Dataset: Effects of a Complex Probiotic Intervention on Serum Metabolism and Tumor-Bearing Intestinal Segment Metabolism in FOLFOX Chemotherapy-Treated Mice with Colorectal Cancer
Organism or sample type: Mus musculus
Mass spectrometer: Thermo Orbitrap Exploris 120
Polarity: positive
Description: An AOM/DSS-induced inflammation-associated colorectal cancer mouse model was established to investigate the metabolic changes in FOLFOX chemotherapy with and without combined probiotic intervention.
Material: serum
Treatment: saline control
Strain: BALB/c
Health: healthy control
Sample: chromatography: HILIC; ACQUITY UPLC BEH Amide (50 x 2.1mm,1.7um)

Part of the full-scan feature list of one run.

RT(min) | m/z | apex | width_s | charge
2.23 | 204.077 | 1.1e5 | 31 | -
2.23 | 113.046 | 8.6e4 | 31 | -
2.23 | 100.022 | 7.2e4 | 4 | -
2.23 | 72.044 | 6.3e4 | 21 | -
2.25 | 131.082 | 5.0e5 | 32 | -
2.25 | 330.228 | 4.2e5 | 4 | -
2.25 | 205.097 | 3.9e5 | 3 | -
2.25 | 255.080 | 2.0e5 | 3 | -
2.25 | 181.109 | 1.1e5 | 30 | -
2.25 | 783.478 | 1.1e5 | 10 | -
2.25 | 174.079 | 9.0e4 | 31 | -
2.25 | 195.113 | 7.5e4 | 7 | -
2.25 | 88.112 | 6.3e4 | 18 | -
2.26 | 108.056 | 2.1e6 | 15 | 1
2.26 | 130.098 | 7.4e5 | 13 | 1
2.26 | 557.012 | 3.5e5 | 6 | 3
2.26 | 538.387 | 3.1e5 | 3 | -
2.26 | 542.338 | 3.1e5 | 7 | 3
2.26 | 155.118 | 1.5e5 | 32 | -
2.26 | 272.186 | 1.1e5 | 5 | -
2.26 | 114.128 | 1.1e5 | 5 | -
2.26 | 805.491 | 8.0e4 | 10 | -
2.26 | 170.129 | 7.9e4 | 12 | -
2.26 | 213.123 | 6.0e4 | 4 | -
2.26 | 111.066 | 5.9e4 | 30 | -
2.27 | 282.049 | 1.8e6 | 4 | 1
2.27 | 266.075 | 1.7e6 | 4 | 1
2.27 | 194.037 | 1.2e6 | 3 | -
2.27 | 211.063 | 4.6e5 | 3 | -
2.27 | 97.040 | 4.0e5 | 24 | -
2.27 | 220.137 | 3.9e5 | 3 | -
2.27 | 196.034 | 3.7e5 | 4 | -
2.27 | 552.330 | 3.0e5 | 4 | -
2.27 | 571.687 | 2.8e5 | 6 | 3
2.27 | 509.160 | 2.7e5 | 3 | -
2.27 | 81.045 | 2.4e5 | 33 | -
2.27 | 140.118 | 2.2e5 | 33 | -
2.27 | 804.989 | 1.8e5 | 9 | -
2.27 | 206.118 | 1.4e5 | 4 | -
2.27 | 267.059 | 1.4e5 | 4 | -
2.27 | 172.097 | 1.3e5 | 4 | -
2.27 | 357.153 | 1.1e5 | 3 | -
2.27 | 367.026 | 7.7e4 | 3 | -
2.27 | 361.118 | 7.1e4 | 3 | -
2.27 | 351.053 | 5.5e4 | 3 | -
2.28 | 402.285 | 8.0e5 | 3 | 1
2.28 | 144.066 | 5.5e5 | 7 | -
2.28 | 400.269 | 4.1e5 | 3 | -
2.28 | 152.071 | 2.5e5 | 21 | -
2.28 | 474.225 | 2.3e5 | 3 | -
2.28 | 181.097 | 5.1e4 | 25 | -
2.29 | 332.243 | 1.7e6 | 3 | 1
2.29 | 510.356 | 2.5e5 | 4 | -
2.29 | 102.066 | 2.0e5 | 16 | -
2.29 | 826.501 | 1.7e5 | 8 | 2
2.29 | 185.065 | 1.2e5 | 4 | -
2.29 | 158.118 | 1.0e5 | 7 | -
2.29 | 870.527 | 9.2e4 | 7 | 2
2.29 | 150.077 | 9.0e4 | 4 | -
2.29 | 365.160 | 8.7e4 | 3 | -
2.31 | 498.356 | 9.9e5 | 3 | 1
2.31 | 175.063 | 4.7e5 | 3 | -
2.31 | 586.362 | 1.8e5 | 8 | 3
2.31 | 848.514 | 1.3e5 | 7 | 2
2.31 | 285.131 | 1.2e5 | 3 | -
2.31 | 328.212 | 5.9e4 | 5 | -
2.32 | 258.170 | 4.4e5 | 7 | 1
2.32 | 236.165 | 3.4e5 | 5 | -
2.32 | 120.056 | 1.7e5 | 31 | -
2.32 | 398.254 | 1.4e5 | 4 | -
2.32 | 294.171 | 1.2e5 | 3 | -
2.32 | 359.229 | 1.2e5 | 3 | -
2.32 | 230.175 | 7.0e4 | 3 | -
2.32 | 892.540 | 6.0e4 | 9 | 2
2.32 | 118.123 | 5.6e4 | 5 | -
2.33 | 108.056 | 1.8e6 | 17 | -
2.33 | 258.109 | 3.7e5 | 5 | -
2.33 | 87.092 | 2.6e5 | 11 | -
2.33 | 845.674 | 1.4e5 | 3 | -
2.33 | 216.077 | 1.1e5 | 17 | -
2.33 | 608.320 | 1.0e5 | 4 | -
2.35 | 177.102 | 2.6e6 | 3 | 1
2.35 | 129.102 | 4.8e5 | 4 | -
2.35 | 70.029 | 4.5e5 | 29 | -
2.35 | 87.055 | 2.1e5 | 33 | -
2.35 | 601.038 | 1.2e5 | 11 | 3
2.35 | 359.150 | 1.1e5 | 5 | -
2.35 | 119.064 | 9.4e4 | 11 | -
2.35 | 148.039 | 8.9e4 | 31 | -
2.35 | 164.082 | 8.2e4 | 31 | -
2.35 | 133.076 | 5.6e4 | 18 | -
2.35 | 148.063 | 5.2e4 | 24 | -
2.36 | 316.212 | 3.4e5 | 6 | -
2.36 | 176.082 | 1.0e5 | 12 | -
2.36 | 156.102 | 9.3e4 | 5 | -
2.36 | 615.713 | 8.9e4 | 10 | 3
2.36 | 88.087 | 8.5e4 | 5 | -
2.36 | 630.723 | 6.7e4 | 8 | -
2.36 | 197.128 | 5.6e4 | 12 | -
2.37 | 130.098 | 1.2e6 | 3 | -
2.37 | 448.210 | 2.9e5 | 5 | -
2.37 | 112.087 | 2.5e5 | 14 | -
2.37 | 139.098 | 9.9e4 | 5 | -
2.37 | 174.112 | 8.4e4 | 5 | -
2.37 | 196.095 | 7.8e4 | 4 | -
2.37 | 412.267 | 7.0e4 | 8 | -
2.37 | 123.941 | 6.7e4 | 26 | -
2.38 | 99.092 | 3.0e5 | 15 | -
2.38 | 244.079 | 2.6e5 | 8 | -
2.38 | 260.053 | 1.5e5 | 9 | -
2.38 | 248.103 | 1.3e5 | 8 | -
2.38 | 664.346 | 1.2e5 | 2 | -
2.38 | 112.062 | 1.2e5 | 21 | -
2.40 | 280.154 | 1.0e6 | 3 | -
2.40 | 144.113 | 2.1e5 | 15 | -
2.40 | 182.027 | 1.0e5 | 4 | -
2.40 | 630.389 | 7.3e4 | 9 | -
2.40 | 138.077 | 7.1e4 | 29 | -
2.40 | 270.113 | 6.4e4 | 3 | -
2.40 | 645.064 | 6.2e4 | 7 | 3
2.41 | 176.147 | 2.8e5 | 3 | -
2.41 | 245.099 | 2.1e5 | 4 | -
2.41 | 104.992 | 1.3e5 | 18 | -
2.41 | 640.346 | 1.2e5 | 3 | -
2.41 | 223.118 | 9.9e4 | 4 | -
2.41 | 478.197 | 9.8e4 | 18 | -
2.41 | 204.087 | 9.1e4 | 11 | -
2.41 | 154.061 | 7.5e4 | 4 | -
2.41 | 171.055 | 7.4e4 | 7 | -
2.41 | 188.092 | 6.6e4 | 5 | -
2.41 | 162.112 | 5.2e4 | 4 | -
2.41 | 118.065 | 5.1e4 | 4 | -
2.42 | 175.087 | 2.2e6 | 5 | 1
2.42 | 192.113 | 1.9e6 | 5 | 1
2.42 | 172.063 | 1.1e6 | 5 | -
2.42 | 184.073 | 4.2e5 | 12 | -
2.42 | 191.095 | 3.8e5 | 5 | -
2.42 | 155.060 | 2.8e5 | 4 | -
2.42 | 326.146 | 1.9e5 | 3 | -
2.42 | 146.060 | 1.4e5 | 7 | -
2.42 | 174.068 | 1.4e5 | 4 | -
2.42 | 330.227 | 1.3e5 | 4 | -
2.42 | 156.068 | 1.1e5 | 5 | -
2.42 | 388.216 | 1.0e5 | 4 | -
2.42 | 187.098 | 5.3e4 | 21 | -
2.43 | 374.254 | 1.3e6 | 3 | 1
2.43 | 83.060 | 7.3e5 | 34 | -
2.43 | 345.135 | 2.6e5 | 5 | 1
2.43 | 100.112 | 1.3e5 | 31 | -
2.43 | 495.297 | 1.2e5 | 5 | 1
2.43 | 141.139 | 5.1e4 | 24 | -
2.45 | 319.165 | 7.2e5 | 3 | -
2.45 | 146.118 | 4.2e5 | 4 | -
2.45 | 259.069 | 2.0e5 | 12 | 1
2.45 | 151.087 | 1.8e5 | 14 | -
2.45 | 288.253 | 1.6e5 | 4 | -
2.45 | 263.175 | 1.6e5 | 11 | -
2.45 | 185.092 | 1.5e5 | 4 | -
2.45 | 238.093 | 1.4e5 | 4 | -
2.45 | 263.103 | 1.3e5 | 3 | -
2.45 | 94.065 | 9.8e4 | 4 | -
2.45 | 111.059 | 9.7e4 | 6 | -
2.45 | 160.097 | 8.7e4 | 4 | -
2.45 | 362.161 | 8.2e4 | 8 | -
2.45 | 82.053 | 7.0e4 | 26 | -
2.45 | 276.050 | 6.7e4 | 4 | -
2.45 | 174.132 | 5.4e4 | 4 | -
2.46 | 603.293 | 2.1e6 | 3 | 1
2.46 | 638.330 | 1.9e6 | 3 | 1
2.46 | 347.150 | 1.5e6 | 3 | 1
2.46 | 643.286 | 1.2e6 | 3 | -
2.46 | 659.259 | 6.3e5 | 3 | -
2.46 | 386.199 | 1.5e5 | 4 | -
2.46 | 477.275 | 1.5e5 | 4 | -
2.46 | 158.154 | 1.4e5 | 24 | -
2.46 | 203.093 | 1.2e5 | 17 | -
2.46 | 118.123 | 8.9e4 | 4 | -
2.46 | 232.118 | 7.3e4 | 20 | -
2.46 | 133.043 | 6.1e4 | 6 | -
2.46 | 538.126 | 5.2e4 | 7 | -
2.47 | 304.212 | 2.0e6 | 3 | 1
2.47 | 266.139 | 5.4e5 | 3 | -
2.47 | 90.091 | 3.4e5 | 16 | -
2.47 | 372.238 | 3.2e5 | 3 | -
2.47 | 204.123 | 2.6e5 | 3 | -
2.47 | 170.129 | 1.4e5 | 7 | -
2.47 | 184.108 | 8.2e4 | 22 | -
2.47 | 155.129 | 6.8e4 | 29 | -
2.47 | 162.055 | 6.3e4 | 26 | -
2.47 | 169.037 | 6.2e4 | 25 | -
2.47 | 168.074 | 6.1e4 | 22 | -
2.47 | 141.102 | 6.0e4 | 28 | -
2.48 | 144.102 | 2.3e5 | 7 | -
2.48 | 152.079 | 2.3e5 | 10 | -
2.48 | 250.118 | 5.4e4 | 3 | -
2.50 | 337.274 | 8.1e5 | 3 | -
2.50 | 597.304 | 5.2e5 | 3 | -
2.50 | 153.063 | 2.2e5 | 28 | -
2.50 | 187.048 | 1.8e5 | 18 | -
2.50 | 146.980 | 6.9e4 | 25 | -
